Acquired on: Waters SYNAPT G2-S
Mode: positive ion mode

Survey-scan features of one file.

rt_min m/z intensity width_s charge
13.46 896.539 8.0e3 8 -
13.46 111.100 7.2e3 61 -
13.46 153.126 7.1e3 92 -
13.46 112.096 5.0e3 82 -
13.46 155.141 5.0e3 98 -
13.46 642.567 4.8e3 23 1
13.46 355.312 4.7e3 18 1
13.46 110.080 4.7e3 70 -
13.46 124.096 4.6e3 100 -
13.46 122.081 4.0e3 73 -
13.46 327.256 3.7e3 14 -
13.46 126.112 3.2e3 98 -
13.46 138.113 3.2e3 80 -
13.46 453.822 3.1e3 19 -
13.46 149.094 3.1e3 51 -
13.46 150.114 3.1e3 60 -
13.46 165.127 3.1e3 70 -
13.46 371.286 3.0e3 16 -
13.46 790.656 2.5e3 12 -
13.46 141.969 2.1e3 21 -
13.46 152.130 2.0e3 27 -
13.46 194.156 2.0e3 92 -
13.46 191.144 1.8e3 30 -
13.46 179.143 1.8e3 55 -
13.49 746.623 2.2e3 12 -
13.49 137.093 1.7e3 90 -
13.52 702.595 5.2e3 8 1
13.56 658.565 7.8e3 8 1
13.56 593.266 3.3e3 76 -
13.56 192.140 2.6e3 92 -
13.56 666.574 2.3e3 73 -
13.59 256.284 7.9e3 10 -
13.59 614.534 7.5e3 10 -
13.59 441.333 3.3e3 92 -
13.59 171.151 2.5e3 6 -
13.59 744.642 2.1e3 30 1
13.59 180.139 1.8e3 69 -
13.63 337.262 3.8e4 12 1
13.63 241.199 2.4e4 12 1
13.63 315.278 1.4e4 14 -
13.63 185.132 1.1e4 12 1
13.63 353.237 9.7e3 14 -
13.63 570.504 4.9e3 12 -
13.63 139.122 4.6e3 10 -
13.63 182.976 1.7e3 90 -
13.63 199.148 1.7e3 12 -
13.68 340.348 6.9e3 12 1
13.68 482.444 3.7e3 10 -
13.72 270.301 8.2e4 6 1
13.72 377.357 5.0e3 10 -
13.72 840.710 4.2e3 18 1
13.72 421.387 3.4e3 10 -
13.72 700.615 2.5e3 20 1
13.75 282.302 6.8e3 18 1
13.75 136.097 3.5e3 84 -
13.75 175.111 1.8e3 72 -
13.79 788.674 8.7e3 14 1
13.79 494.607 2.2e3 10 -
13.82 656.584 3.1e3 25 1
13.82 284.317 2.3e3 12 -
13.82 451.340 1.8e3 14 -
13.86 575.291 1.2e4 90 1
13.86 357.233 2.0e3 12 -
13.86 99.977 1.7e3 23 -
13.91 355.099 4.4e3 118 -
13.91 163.111 3.1e3 74 -
13.91 371.131 2.7e3 16 1
13.91 149.035 2.1e3 18 -
13.91 109.084 2.0e3 70 -
13.95 550.674 9.6e3 21 1
13.95 413.300 6.5e3 14 1
13.95 640.639 6.1e3 10 1
13.95 429.275 3.2e3 14 1
13.95 705.568 1.9e3 25 -
13.98 393.330 4.9e3 14 1
13.98 610.625 4.3e3 10 1
13.98 190.124 2.4e3 49 -
13.98 178.123 2.3e3 58 -
14.02 612.555 2.2e3 17 1
14.05 535.295 2.4e4 92 -
14.05 591.266 1.4e4 100 1
14.05 537.296 5.0e3 86 1
14.05 325.298 2.9e3 12 -
14.05 931.835 2.3e3 45 -
14.08 796.679 5.5e3 18 1
14.18 846.720 4.0e3 15 1
14.18 717.619 1.7e3 25 1
14.21 672.582 2.2e3 8 -
14.24 628.550 4.2e3 10 -
14.24 635.540 1.8e3 31 2
14.28 584.519 7.4e3 10 -
14.28 624.515 1.7e3 20 1
14.34 540.491 7.4e3 12 1
14.34 733.594 1.8e3 37 1
14.37 435.403 6.8e3 12 1
14.37 496.460 6.3e3 10 -
14.37 452.430 5.0e3 12 -
14.37 705.563 3.4e3 25 1
14.37 947.810 3.0e3 22 -
14.37 457.309 3.0e3 37 1
14.37 479.433 2.2e3 6 -
14.37 581.394 1.8e3 10 -
14.37 457.386 1.8e3 6 -
14.40 391.373 1.1e4 8 -
14.40 347.344 5.5e3 6 -
14.40 369.328 4.1e3 8 -
14.40 719.581 3.8e3 21 1
14.40 385.302 3.3e3 14 -
14.40 413.357 2.8e3 8 -
14.40 325.297 2.5e3 10 -
14.40 473.341 2.4e3 10 -
14.40 769.362 2.3e3 20 1
14.40 733.602 2.2e3 33 -
14.40 429.332 2.0e3 8 -
14.40 698.651 1.7e3 49 -
14.44 158.109 3.2e3 14 -
14.44 839.358 2.6e3 33 -
14.44 691.547 2.5e3 31 1
14.51 752.648 3.4e3 14 1
14.56 338.370 1.9e3 12 -
14.60 98.969 9.5e4 10 -
14.60 139.999 6.7e4 10 1
14.60 100.964 3.4e4 10 1
14.60 232.909 2.1e4 6 -
14.60 124.974 1.4e4 10 -
14.60 234.905 8.9e3 6 -
14.60 115.973 8.9e3 10 -
14.60 99.976 8.4e3 10 -
14.60 166.004 7.6e3 10 -
14.60 143.970 6.6e3 10 -
14.60 90.514 6.4e3 10 -
14.60 126.969 4.9e3 6 -
14.60 69.999 4.8e3 10 -
14.60 99.520 4.7e3 11 -
14.60 79.005 4.4e3 6 -
14.60 143.992 3.9e3 10 -
14.60 141.005 3.9e3 10 -
14.60 91.511 3.8e3 6 -
14.60 453.821 3.7e3 6 -
14.60 117.968 3.3e3 8 -
14.60 243.904 3.1e3 10 -
14.60 370.343 3.1e3 14 -
14.60 101.972 2.9e3 11 -
14.60 167.999 2.9e3 6 -
14.60 145.966 2.8e3 10 -
14.60 354.222 2.5e3 10 -
14.60 143.001 2.5e3 10 -
14.60 248.883 2.4e3 8 -
14.60 100.517 1.8e3 11 -
14.63 84.966 1.9e4 8 -
14.63 230.908 4.7e3 8 -
14.63 184.900 2.1e3 8 -
14.82 133.938 1.9e3 8 -
14.82 142.987 1.9e3 17 -
14.82 101.958 1.9e3 16 -
14.85 131.940 3.5e3 13 -
